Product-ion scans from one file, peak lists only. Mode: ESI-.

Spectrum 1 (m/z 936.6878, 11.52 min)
96.9693,"71"
256.1967,"69"
278.9559,"64"
426.8701,"77"
533.1295,"80"
645.2927,"83"
704.7119,"100"

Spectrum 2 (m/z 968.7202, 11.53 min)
96.9699,"27"
168.1296,"17"
176.9359,"21"
194.9467,"64"
460.8160,"29"
541.3852,"18"
576.8049,"100"

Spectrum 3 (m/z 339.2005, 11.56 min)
78.9588,"3"
96.9695,"5"
142.1018,"2"
145.1405,"2"
289.9915,"3"
339.2000,"100"

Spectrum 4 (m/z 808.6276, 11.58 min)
81.8809,"5"
85.0785,"5"
120.0826,"4"
238.0808,"5"
305.2491,"100"
306.2536,"4"
520.3771,"18"

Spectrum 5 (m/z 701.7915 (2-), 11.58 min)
96.9695,"65"
176.9362,"61"
180.2980,"10"
194.9467,"100"
216.9278,"12"
314.9041,"13"
338.5753,"10"
584.7473,"15"
598.7842,"11"
682.7200,"11"
718.7466,"55"
879.7877,"12"
1168.0665,"10"
1209.4688,"11"

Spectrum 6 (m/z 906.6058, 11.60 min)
96.9696,"12"
128.8982,"5"
153.0801,"6"
296.0541,"7"
305.2489,"100"
595.9996,"6"
690.8994,"6"
808.6257,"31"

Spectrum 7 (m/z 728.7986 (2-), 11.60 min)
194.9466,"42"
197.6808,"10"
216.9280,"14"
265.8069,"11"
310.2820,"10"
318.8766,"19"
336.8876,"100"
434.8616,"46"
576.8062,"43"
760.7788,"12"
1032.3107,"10"

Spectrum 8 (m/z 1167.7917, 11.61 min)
96.9697,"12"
152.9957,"100"
158.0249,"10"
255.2317,"40"
261.0977,"12"
281.2486,"23"
283.2628,"22"
409.2336,"11"
461.1885,"11"
670.9755,"11"
1167.7805,"53"

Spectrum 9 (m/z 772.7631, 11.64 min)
95.8964,"9"
96.9696,"49"
128.0173,"9"
176.9360,"20"
194.9464,"18"
225.8362,"10"
380.8195,"9"
424.7972,"20"
442.8059,"100"
460.8200,"63"
478.8285,"74"
522.7739,"15"
558.7973,"13"
576.8021,"12"

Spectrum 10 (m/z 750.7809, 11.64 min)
96.9699,"40"
176.9359,"24"
194.9467,"36"
198.9193,"6"
216.9291,"27"
318.8759,"10"
336.8870,"7"
340.8573,"8"
402.8126,"12"
420.8256,"55"
438.8344,"25"
456.8458,"100"
538.6923,"7"
635.4033,"6"

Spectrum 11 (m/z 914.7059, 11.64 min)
405.0118,"27"
548.7252,"26"
566.7382,"100"
584.7484,"36"
602.7567,"34"
620.7679,"33"

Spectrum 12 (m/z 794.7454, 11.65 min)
78.9588,"33"
96.9696,"57"
439.1882,"29"
444.0911,"27"
457.1288,"25"
464.7884,"34"
466.2445,"27"
513.8347,"25"
526.7458,"96"
542.7324,"27"
544.7552,"100"
562.7653,"52"
580.7830,"26"
598.7851,"47"

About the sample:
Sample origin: Homo sapiens
MS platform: Thermo Q Exactive Orbitrap
Study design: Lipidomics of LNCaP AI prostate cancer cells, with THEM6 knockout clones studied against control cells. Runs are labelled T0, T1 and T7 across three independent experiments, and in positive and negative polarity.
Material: LNCaP AI cells
Extract: butanol-methanol (1:1)
Strain: LNCaP AI
Method: negative polarity, reversed-phase C18
This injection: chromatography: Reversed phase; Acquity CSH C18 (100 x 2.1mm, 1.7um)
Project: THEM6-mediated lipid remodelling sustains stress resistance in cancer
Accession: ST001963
